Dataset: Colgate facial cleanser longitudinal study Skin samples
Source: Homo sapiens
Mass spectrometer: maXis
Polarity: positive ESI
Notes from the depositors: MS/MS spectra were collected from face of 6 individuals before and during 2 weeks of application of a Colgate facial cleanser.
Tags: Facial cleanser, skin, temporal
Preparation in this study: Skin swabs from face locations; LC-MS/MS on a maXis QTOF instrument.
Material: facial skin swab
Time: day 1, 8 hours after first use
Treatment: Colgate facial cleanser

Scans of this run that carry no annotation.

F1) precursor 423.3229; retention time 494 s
423.320;100.0|407.361;4.4|321.048;6.9|317.172;5.5|309.265;5.6|265.100;6.5|252.095;4.5|241.099;4.9|240.050;5.1|217.192;4.1
206.195;4.5|197.134;4.1|149.061;4.3|105.030;4.5

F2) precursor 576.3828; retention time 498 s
576.383;100.0|574.405;4.4|573.906;3.2|439.753;3.7|380.311;4.9|341.344;3.9|333.193;8.2|317.175;3.2|314.735;3.7|307.162;3.2
265.169;3.2|240.164;3.5|177.109;12.0|133.086;6.9

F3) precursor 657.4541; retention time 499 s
657.455;100.0|655.521;10.8|655.472;13.6|654.559;9.5|641.485;10.3|559.389;17.1|421.384;8.6|383.219;8.2|342.201;9.4|259.169;9.4
197.082;8.2|185.136;10.2|135.115;8.6|105.066;8.5

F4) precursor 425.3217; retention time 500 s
425.325;100.0|309.178;7.3|307.181;6.6|285.254;10.3|261.225;7.5|215.184;14.0|213.160;8.7|207.140;7.2|205.198;10.0|176.148;7.5
175.150;16.2|138.137;7.2|135.116;7.3|123.115;9.7

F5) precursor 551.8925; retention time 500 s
551.899;55.9|550.366;75.7|549.352;88.2|298.165;52.2|270.276;66.2|239.135;66.2|219.136;51.5|183.214;52.2|177.111;80.9|133.092;57.4
117.091;53.0|109.063;100.0|95.082;51.5|89.059;58.8

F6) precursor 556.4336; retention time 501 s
556.435;100.0|383.240;7.2|346.281;8.7|334.275;14.0|308.219;21.1|260.234;10.7|195.099;9.2|170.129;7.9|157.117;7.8|145.100;11.5
142.085;9.9|119.088;9.9|117.091;9.1|109.101;8.4

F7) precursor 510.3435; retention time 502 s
510.350;100.0|508.579;47.9|283.279;52.1|283.176;68.3|282.280;46.7|254.250;99.4|232.128;50.9|227.123;64.6|226.221;77.2|207.100;46.1
183.101;50.3|166.104;56.9|133.086;69.5|89.059;47.9

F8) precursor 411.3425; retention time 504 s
411.343;100.0|409.313;3.6|409.217;4.6|394.394;1.6|377.369;1.6|375.105;1.6|327.348;2.7|302.144;2.2|301.148;4.4|282.143;2.8
271.201;3.3|240.233;2.2|235.237;3.1|235.124;1.8

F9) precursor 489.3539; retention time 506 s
489.352;100.0|487.446;17.0|487.327;13.6|315.096;22.6|260.132;15.5|233.114;72.5|226.171;16.1|222.121;16.1|169.078;16.7|161.100;24.8
151.112;16.4|112.068;14.2|110.102;25.7|101.073;26.6

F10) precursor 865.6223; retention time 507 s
865.624;100.0|863.597;4.0|861.661;3.0|685.453;2.8|605.480;3.8|517.362;3.5|495.312;2.8|477.349;4.0|413.271;7.9|396.300;2.6
347.246;2.7|291.156;3.0|137.093;2.6|117.094;5.5

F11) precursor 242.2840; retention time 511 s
242.285;100.0|216.128;4.9

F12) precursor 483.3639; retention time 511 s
483.369;100.0|481.354;14.5|465.353;9.5|463.374;4.4|419.357;3.9|384.273;11.1|383.273;35.7|342.259;4.9|341.266;23.0|225.035;5.9
209.200;4.0|169.053;3.8|97.065;6.2|96.016;5.1

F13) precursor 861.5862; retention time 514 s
861.587;100.0|859.622;6.8|859.571;8.0|857.580;4.3|717.475;5.0|696.651;4.5|647.466;4.2|508.334;4.2|475.422;5.2|255.169;5.2
211.092;4.8|171.150;4.4|113.089;4.2|99.082;4.5

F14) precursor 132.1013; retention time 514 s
132.101;100.0|86.100;23.7

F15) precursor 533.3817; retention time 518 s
533.381;100.0|475.303;8.0|319.231;7.7|314.266;10.1|308.299;7.5|296.257;16.1|294.248;7.7|280.259;20.6|280.169;10.1|251.047;7.1
238.223;7.1|218.142;7.2|215.165;9.5|200.167;7.1

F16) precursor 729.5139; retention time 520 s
729.513;100.0|727.546;3.7|726.577;3.7|339.327;1.9|339.248;2.6|324.319;2.1|255.162;1.9|233.171;2.1|188.143;2.3|159.139;2.5
137.094;2.0|118.085;1.9|111.082;2.3|87.042;2.5

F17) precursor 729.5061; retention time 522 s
729.513;100.0|727.525;8.3|726.572;4.7|677.447;5.3|433.363;4.7|430.087;5.2|412.247;5.4|387.259;5.6|252.181;5.3|233.170;6.0
213.120;5.0|175.131;6.3|167.056;4.7|117.092;4.8

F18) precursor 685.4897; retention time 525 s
685.486;100.0|683.509;29.2|666.647;21.1|587.413;18.7|445.122;14.8|401.220;12.5|371.106;17.3|280.263;12.6|264.264;25.9|233.182;12.0
125.094;12.5|117.090;13.1|89.059;11.9|87.037;11.9

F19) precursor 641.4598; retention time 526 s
641.459;100.0|368.246;3.8|343.215;3.5|325.207;3.3|291.234;6.1|255.211;3.8|233.168;3.3|211.141;4.6|175.137;4.4|117.093;7.0
113.058;3.4|111.078;4.8|95.047;4.6|93.069;3.7

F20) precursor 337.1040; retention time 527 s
337.107;100.0|335.219;9.8|335.184;5.5|304.301;7.3|303.296;6.5|282.272;7.0|271.166;6.9|263.155;5.3|263.125;7.7|249.148;5.3
185.176;7.4|182.154;2.2|155.102;6.7|107.084;8.4

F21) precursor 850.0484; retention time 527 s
850.048;23.4|809.004;11.6|808.000;100.0|695.982;3.2|676.984;3.1|675.985;8.7|563.959;9.5|471.951;4.0|357.945;3.0|339.949;3.0
319.930;7.3|256.969;3.1|227.202;4.6|223.131;3.1

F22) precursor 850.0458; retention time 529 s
850.046;52.1|810.001;4.7|809.000;18.0|808.000;100.0|675.984;7.6|655.986;2.4|583.970;2.4|563.974;3.4|543.958;2.6|451.955;2.8
359.947;2.8|320.918;2.4|299.930;2.6|227.928;2.9

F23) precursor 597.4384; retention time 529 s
597.434;100.0|327.331;6.1|311.322;6.0|311.225;6.4|310.305;6.4|281.244;5.3|250.252;5.3|233.174;9.0|231.191;5.4|203.129;6.4
175.135;12.3|173.153;9.9|117.092;11.6|115.112;10.2

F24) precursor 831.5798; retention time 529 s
831.581;100.0|829.569;5.9|631.397;5.4|495.329;5.1|334.211;5.2|312.890;5.2|263.186;5.4|227.926;5.3|203.126;7.7|198.182;5.5
195.136;10.7|147.124;5.9|125.096;6.4|117.090;12.2

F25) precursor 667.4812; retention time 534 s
667.472;100.0|465.395;21.5|429.086;36.2|407.295;22.0|359.029;27.7|291.210;36.4|233.173;35.6|227.198;23.8|215.164;26.9|176.137;33.3
173.121;36.4|157.122;38.7|117.089;27.2|101.095;30.5

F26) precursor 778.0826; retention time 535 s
778.082;31.7|736.039;18.3|695.003;28.1|693.994;100.0|561.990;11.7|561.959;14.7|317.939;9.5|245.939;14.3|239.144;11.2|238.953;10.1
233.178;11.3|227.196;11.4|117.087;9.8|87.046;13.8

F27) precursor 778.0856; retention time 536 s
778.084;46.9|775.585;21.5|694.997;15.2|693.995;100.0|579.980;16.1|561.969;16.1|543.978;13.0|297.939;14.8|244.920;13.7|173.152;16.9
171.141;28.7|165.945;12.8|117.090;13.9|117.055;15.9

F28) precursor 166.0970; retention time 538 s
166.095;100.0|148.089;25.2|125.057;18.7|124.085;27.5

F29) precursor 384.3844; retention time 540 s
384.388;100.0|382.443;26.3|365.330;11.9|349.248;15.5|338.345;46.6|275.296;12.2|270.283;15.2|233.236;17.0|212.207;17.3|204.127;12.5
201.159;9.9|200.174;17.3|121.099;15.5|119.086;20.6

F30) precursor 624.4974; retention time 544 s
624.497;24.0|622.030;100.0|540.009;3.6|475.992;2.8|411.975;2.5|402.333;2.5|393.963;3.7|334.268;2.4|308.224;2.5|290.925;2.3
233.179;2.3|227.199;2.4|117.091;5.4|115.110;2.9
